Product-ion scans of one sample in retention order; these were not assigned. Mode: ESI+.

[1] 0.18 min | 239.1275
strong (>30%): 105.0295 105.0350 110.0186 128.0272 163.0721 180.9701 197.0851 221.1380
medium (5-30%): 127.0458 154.0813

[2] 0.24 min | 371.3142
strong (>30%): 59.0635
medium (5-30%): 88.1127 129.0565 241.1492 266.1901 267.0105 270.1673 311.1195 354.3060 371.3195

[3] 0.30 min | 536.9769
strong (>30%): 133.0846 531.3073 536.9803
medium (5-30%): 177.1108 341.1824 474.9258
weak (<5%): 87.0462 103.0426

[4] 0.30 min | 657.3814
strong (>30%): 648.8706 657.3849
medium (5-30%): 133.0859 640.3638 652.8932
weak (<5%): 89.0621 177.1115 239.1465 371.2254 644.3644

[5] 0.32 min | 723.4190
strong (>30%): 723.4261
medium (5-30%): 89.0613 133.0857 177.1126 706.0781 706.3958 711.7502 714.9106 717.4228 717.7576

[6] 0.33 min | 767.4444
strong (>30%): 761.4518 767.4518
medium (5-30%): 133.0874 177.1137 327.1998 331.1794 750.0842 750.4171 755.7736 758.9305

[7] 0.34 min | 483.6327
strong (>30%): 133.0890 177.1155 371.2259 415.2573 457.2588 472.2865 474.7776 474.7957 477.9578
medium (5-30%): 466.2789

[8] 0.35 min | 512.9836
strong (>30%): 133.0831 495.9633 507.3103 512.9849
medium (5-30%): 177.1090 299.0455 327.1967 404.6799 501.9705 504.3010

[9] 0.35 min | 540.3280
strong (>30%): 523.3057 531.8149 540.3298
medium (5-30%): 89.0630 133.0849 523.3483
weak (<5%): 155.0807 177.1101 287.1489 331.1756

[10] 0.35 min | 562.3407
strong (>30%): 545.3113 553.8314 562.3441
medium (5-30%): 133.0839 199.0985 283.1859 331.1846 415.2434 459.2840 545.2889

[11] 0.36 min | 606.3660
strong (>30%): 284.9707 589.3405 597.8516 606.3718
medium (5-30%): 133.0904 136.9344 276.9016 327.2008 441.9086 589.3202

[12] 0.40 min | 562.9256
strong (>30%): 133.0879 464.9500 545.8296 554.3152 554.3302 562.9241
medium (5-30%): 136.9459 398.9271 545.3170 554.3442

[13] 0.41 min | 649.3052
strong (>30%): 649.3062
medium (5-30%): 218.9821 393.0305 469.0447 469.1440 469.1670 485.0882 589.2397 632.3535
weak (<5%): 218.9417

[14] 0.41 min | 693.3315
strong (>30%): 693.3316
medium (5-30%): 692.8481 693.1323 693.2233 693.2884 693.3610
weak (<5%): 693.5040

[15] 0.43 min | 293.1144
strong (>30%): 112.8964 293.1141
medium (5-30%): 128.9556 135.0004 225.0775 233.1246 275.2013

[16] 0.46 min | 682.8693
strong (>30%): 682.8695
medium (5-30%): 427.1262 674.3511
weak (<5%): 425.1261

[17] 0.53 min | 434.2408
strong (>30%): 417.2197 434.2443
medium (5-30%): 119.0873 120.0906 135.0811 136.0856 283.1476 389.1831 399.2095
weak (<5%): 121.0925

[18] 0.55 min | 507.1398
strong (>30%): 425.1401
medium (5-30%): 507.1407
weak (<5%): 409.1668

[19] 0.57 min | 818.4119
strong (>30%): 415.2108 432.2373 818.4103
medium (5-30%): 119.0860 387.1812 404.2088
weak (<5%): 281.1386

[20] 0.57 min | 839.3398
strong (>30%): 453.1668
medium (5-30%): 425.1355 839.3404

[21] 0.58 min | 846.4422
strong (>30%): 415.2107 432.2379
medium (5-30%): 119.0865 281.1385 846.4384
weak (<5%): 135.0814

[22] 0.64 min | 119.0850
strong (>30%): 91.0560 119.0875
medium (5-30%): 60.0492 65.0411 77.0410 78.0473 103.0519 104.0636 115.0534 117.0696

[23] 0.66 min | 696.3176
strong (>30%): 415.2132 432.2393
medium (5-30%): 119.0870 135.0819 265.0873
weak (<5%): 116.0588 397.1886

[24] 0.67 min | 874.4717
strong (>30%): 415.2143 460.2690
medium (5-30%): 119.0863 432.2353 443.2080 874.4811
weak (<5%): 459.1713 460.1807

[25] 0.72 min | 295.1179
strong (>30%): 133.0659 277.2198 295.1214
medium (5-30%): 105.0720 259.2050 277.1145
weak (<5%): 199.0253 221.1167

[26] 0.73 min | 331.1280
strong (>30%): 175.0148 331.1281
medium (5-30%): 98.9866 176.9960 252.9996 275.0742
weak (<5%): 77.0437 176.9811 252.9836

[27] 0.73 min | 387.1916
strong (>30%): 175.0162 331.1317 387.1942
medium (5-30%): 231.0809 275.0653 314.1245 370.1843
weak (<5%): 313.1211

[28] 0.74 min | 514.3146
strong (>30%): 514.3152
medium (5-30%): 100.1137 119.0872 415.2091 454.1620
weak (<5%): 83.0870 135.0806 379.1032 380.1101 453.1534

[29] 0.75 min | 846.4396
strong (>30%): 415.2120
medium (5-30%): 119.0865 281.1395 432.2383 846.4402

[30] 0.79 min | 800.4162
strong (>30%): 369.1844 386.2091 415.2119 432.2379
medium (5-30%): 119.0862 135.0843 313.1160
weak (<5%): 281.1392

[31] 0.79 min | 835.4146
strong (>30%): 421.2198 835.4199
medium (5-30%): 437.1907
weak (<5%): 287.1513 420.2128

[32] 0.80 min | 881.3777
strong (>30%): 467.1875
medium (5-30%): 437.1938 438.2035 453.1649 467.2194
weak (<5%): 416.2327 777.1065 819.0745

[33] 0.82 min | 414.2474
strong (>30%): 119.0860 263.1278 397.2018
medium (5-30%): 107.0869 133.0651 135.0808 313.1209 369.1831
weak (<5%): 129.0556 247.1342

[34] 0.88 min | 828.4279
strong (>30%): 263.1260 397.2012 414.2290 415.2079 432.2401
medium (5-30%): 119.0848 828.4189
weak (<5%): 281.1239 281.1351 437.2049

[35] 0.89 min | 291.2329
strong (>30%): 141.1458 291.2347
medium (5-30%): 140.1432 142.1507 249.1973
weak (<5%): 84.0816 98.0969 235.0495 243.2603

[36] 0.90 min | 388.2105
strong (>30%): 371.1968 388.2115
medium (5-30%): 163.0731 175.0169 315.1347 343.1467
weak (<5%): 185.1303 259.0715 259.1862 371.2450

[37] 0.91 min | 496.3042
strong (>30%): 496.3064
medium (5-30%): 100.1121 437.1924
weak (<5%): 119.0798 263.1183 438.2002 455.1334

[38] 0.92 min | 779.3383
strong (>30%): 365.1355 437.1931
medium (5-30%): 779.3436
weak (<5%): 435.1521 717.0636

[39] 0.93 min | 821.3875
strong (>30%): 407.1815 437.1895 821.3978
medium (5-30%): 453.1620 479.2289 479.2468 759.1271 777.1165
weak (<5%): 479.1912 759.1912

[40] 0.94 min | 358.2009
strong (>30%): 313.1367 341.0935 358.2015
medium (5-30%): 91.0561 149.0243 205.0892 239.0717 256.9709
weak (<5%): 165.0715 265.0529

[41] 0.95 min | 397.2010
strong (>30%): 119.0853 263.1318 397.2062
medium (5-30%): 129.0637 263.1190 352.9793
weak (<5%): 59.0653 95.0490 135.0875

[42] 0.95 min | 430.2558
strong (>30%): 88.1137 133.0647 251.1276 430.2604
medium (5-30%): 385.1940

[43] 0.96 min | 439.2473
strong (>30%): 119.0862 261.1162 439.2502
medium (5-30%): 111.0396 133.0635 214.9485 245.1051 305.1898

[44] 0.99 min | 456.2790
strong (>30%): 59.0641 119.0873 439.2458
medium (5-30%): 88.1125 119.0801 261.1085

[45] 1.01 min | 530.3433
strong (>30%): 530.3397
medium (5-30%): 74.0978 119.0847 470.1423 495.3092
weak (<5%): 217.1125

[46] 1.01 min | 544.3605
strong (>30%): 544.3656
medium (5-30%): 88.1128
weak (<5%): 119.0847 129.1011 370.1136 424.1803 471.1190 509.3461 527.1838

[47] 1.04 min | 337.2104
strong (>30%): 59.0655 133.0642 159.1165 337.2075
medium (5-30%): 119.0850 254.1505 279.0862 320.2306

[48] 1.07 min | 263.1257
strong (>30%): 69.0350 82.9978 95.0536 101.0071 104.9906 143.0161 143.0541 203.0773 203.1061
medium (5-30%): 135.0799

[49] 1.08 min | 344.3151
strong (>30%): 327.0780
medium (5-30%): 98.9832 174.9910 215.0261 250.9936 295.2318 327.0066
weak (<5%): 168.0514

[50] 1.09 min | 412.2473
strong (>30%): 100.1125 133.0648 245.1210 395.1914
medium (5-30%): 264.9655

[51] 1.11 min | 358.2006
strong (>30%): 341.0938
medium (5-30%): 165.0678 173.1402 256.9632 313.1489 358.1987
weak (<5%): 152.0611 247.0558 339.9951

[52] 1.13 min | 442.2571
strong (>30%): 263.1267 397.2039 442.2549
medium (5-30%): 119.0854 135.0794 157.1051
weak (<5%): 129.0565 133.0628

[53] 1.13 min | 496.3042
strong (>30%): 100.1151 397.2127 496.3102
medium (5-30%): 263.1291 397.1898 455.1290 455.1501

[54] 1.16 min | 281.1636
strong (>30%): 149.0247 150.0239 151.0278 207.0937 281.1640
medium (5-30%): 105.0730 133.0660 135.0835 205.0885 221.0523

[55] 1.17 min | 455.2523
strong (>30%): 59.0632 455.2542
weak (<5%): 119.0835

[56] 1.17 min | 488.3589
strong (>30%): 119.0836 133.0649 233.1189 249.1144 291.1537 309.1704 415.2139 488.3647
medium (5-30%): 74.0974 231.1033

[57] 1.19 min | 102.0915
strong (>30%): 60.0478 102.0941
medium (5-30%): 58.0681 60.0841 74.0996

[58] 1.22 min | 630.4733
strong (>30%): 459.2777 630.4806
medium (5-30%): 133.0852
weak (<5%): 89.0610 100.1173 335.1241

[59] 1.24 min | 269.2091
strong (>30%): 269.2101
medium (5-30%): 84.0861 101.1140 141.0970 143.1536 195.0771

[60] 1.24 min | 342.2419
strong (>30%): 342.2434
medium (5-30%): 240.9905 307.2285
weak (<5%): 95.0896

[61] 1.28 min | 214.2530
strong (>30%): 214.2547
medium (5-30%): 113.0321 154.9772 155.0803 172.9877 197.1227 197.1337
weak (<5%): 112.9689 127.0886 153.1340

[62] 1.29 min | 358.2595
strong (>30%): 341.0944
medium (5-30%): 145.1014 197.0769 221.1161 229.0421 256.9655 281.2114 309.2096 358.2543
weak (<5%): 167.0839

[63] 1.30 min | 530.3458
strong (>30%): 389.2681
medium (5-30%): 88.1136 157.0425 203.1775 530.3406
weak (<5%): 103.0416 119.0808 131.0878 175.1515 244.0575

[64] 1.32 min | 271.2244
strong (>30%): 236.1457 254.1709
medium (5-30%): 119.0836 125.0997 131.1025 170.0803 193.1962 217.1996 229.1569 254.2170

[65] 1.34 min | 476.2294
strong (>30%): 431.1814
medium (5-30%): 295.1002 319.0555
weak (<5%): 88.1132

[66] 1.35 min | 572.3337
strong (>30%): 184.0813 239.1482 310.2945 512.0552 554.3663 572.3409
medium (5-30%): 133.0892 309.2833 512.2421 545.8735

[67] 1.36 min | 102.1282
strong (>30%): 60.0484 102.1298
medium (5-30%): 58.0674 60.0857
weak (<5%): 74.0974

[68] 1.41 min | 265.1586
strong (>30%): 159.0827 265.1556
medium (5-30%): 115.0522 116.0642 131.0856 247.1268
weak (<5%): 91.0588

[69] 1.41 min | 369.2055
strong (>30%): 119.0859 268.1667 369.2006
medium (5-30%): 133.0595 235.1252
weak (<5%): 115.0553 267.1596 319.2218 327.0767

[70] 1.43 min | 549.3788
strong (>30%): 341.1288 429.1170 489.1743 523.3536 531.8644
medium (5-30%): 89.0621 111.0412 120.0946 309.2904 383.1689

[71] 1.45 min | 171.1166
strong (>30%): 141.0703 143.0852 155.0848 156.0927 171.1204
medium (5-30%): 115.0507 141.0572
weak (<5%): 128.0584 129.0714

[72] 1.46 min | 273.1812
strong (>30%): 59.0614 226.0765 227.0885 228.2033 256.2388
medium (5-30%): 102.0946 231.0789 255.0914

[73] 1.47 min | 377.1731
strong (>30%): 256.9633
medium (5-30%): 98.9715 159.1129 214.9563 274.9713 317.0151 317.1780

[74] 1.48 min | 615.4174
strong (>30%): 309.2768 606.9027 615.4229
medium (5-30%): 133.0892 437.2073 589.3870 597.8911 597.9152
weak (<5%): 177.1134

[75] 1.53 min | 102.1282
strong (>30%): 60.0478 102.1296
medium (5-30%): 58.0694 60.0850 74.0966

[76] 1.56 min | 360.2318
strong (>30%): 105.0328 163.0756 342.2448 360.2311
medium (5-30%): 100.0430 240.9860 325.1026 325.1216 343.1014

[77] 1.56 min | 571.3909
strong (>30%): 553.8692 571.3928
medium (5-30%): 309.2722

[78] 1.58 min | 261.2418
strong (>30%): 98.9764 99.9779 140.0026 158.9957
medium (5-30%): 140.9890 159.0269 159.0340 160.0359 180.1007 226.1924

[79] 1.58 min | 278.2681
strong (>30%): 98.9772 158.0137 261.2428
medium (5-30%): 57.0768 89.0634 107.0733 218.0397 218.0708
weak (<5%): 71.0860 195.1058

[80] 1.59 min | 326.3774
strong (>30%): 183.1005 326.3802
medium (5-30%): 88.1132 89.0644 225.1715 267.1354 308.2723 309.1837 309.2318 309.2569

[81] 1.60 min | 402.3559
strong (>30%): 283.2607 402.3560
medium (5-30%): 133.0628
weak (<5%): 88.1116 342.1050

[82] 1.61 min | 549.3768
strong (>30%): 309.2794 504.2488 523.3333 531.8612 532.1871 549.3726
medium (5-30%): 119.0876 133.0655 133.0856 532.3474

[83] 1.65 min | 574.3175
strong (>30%): 119.0850 423.2162 557.2833 557.3005 574.3251
medium (5-30%): 271.1385 421.2115 539.2827
weak (<5%): 129.0473 421.2203

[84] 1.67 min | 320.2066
strong (>30%): 121.0141 203.0919 285.1683
medium (5-30%): 119.0018 149.1368 219.0963 301.9914 303.1761 303.2268
weak (<5%): 207.1378

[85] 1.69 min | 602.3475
strong (>30%): 557.2958 602.3460
medium (5-30%): 119.0851 421.2143
weak (<5%): 171.0481 253.1242 271.1315 289.1483 421.1865 423.2088

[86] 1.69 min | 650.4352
strong (>30%): 650.4372
medium (5-30%): 546.1613 563.4076 633.4137 641.9195
weak (<5%): 87.0485 133.0976 310.2825 632.3928

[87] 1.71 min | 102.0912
strong (>30%): 60.0486 102.0931
medium (5-30%): 58.0682 60.0832

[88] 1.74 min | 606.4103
strong (>30%): 589.3907 597.8926
medium (5-30%): 89.0612 109.1000 309.2816 562.1739

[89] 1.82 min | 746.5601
strong (>30%): 746.5555
medium (5-30%): 532.3318 547.3275
weak (<5%): 133.0862 177.1087 415.2579 473.2664 583.2307 711.4861 729.5497

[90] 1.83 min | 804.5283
strong (>30%): 804.5250
medium (5-30%): 309.2741 309.2919 796.0160
weak (<5%): 104.1133 283.1799 532.3583

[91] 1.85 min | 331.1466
strong (>30%): 220.1241 235.1474
medium (5-30%): 98.9839 149.0179 205.0994 313.1405 314.1479
weak (<5%): 131.0863 176.9974 220.1704

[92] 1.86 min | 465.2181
strong (>30%): 235.1485 331.1464 465.2185
medium (5-30%): 119.0874 131.0863 220.1191 220.1380 235.1698 237.1595 237.1735

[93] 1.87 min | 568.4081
strong (>30%): 510.3537
medium (5-30%): 184.0730 492.3436 568.4075

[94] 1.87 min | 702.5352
strong (>30%): 702.5397
medium (5-30%): 133.0847 485.3012 503.3182 532.3319 532.3491 562.3074

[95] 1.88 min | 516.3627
strong (>30%): 457.2891
medium (5-30%): 104.1101 327.2922 413.2655 413.2833 499.2936
weak (<5%): 99.0801 161.0213

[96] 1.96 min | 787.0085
strong (>30%): 473.2635 532.3359 787.0063

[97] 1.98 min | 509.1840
strong (>30%): 453.1207 509.1861
medium (5-30%): 205.0426 223.0543 380.0974 397.0627 435.1601 436.1673 492.2401
weak (<5%): 492.2130

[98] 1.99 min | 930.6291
strong (>30%): 913.6067 930.6284
medium (5-30%): 309.2798 719.5097

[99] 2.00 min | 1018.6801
strong (>30%): 1001.6548 1018.6870
medium (5-30%): 309.2748
weak (<5%): 133.0866 510.3603 913.6625

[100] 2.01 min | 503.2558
strong (>30%): 447.1876 503.2535
medium (5-30%): 83.0545 175.0228 227.0462 257.0584 283.1140 313.1215 420.9653 442.9106

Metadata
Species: Homo sapiens
Material: white adipose tissue
Treatment: vehicle control (untreated)
Method: positive ion mode
Project: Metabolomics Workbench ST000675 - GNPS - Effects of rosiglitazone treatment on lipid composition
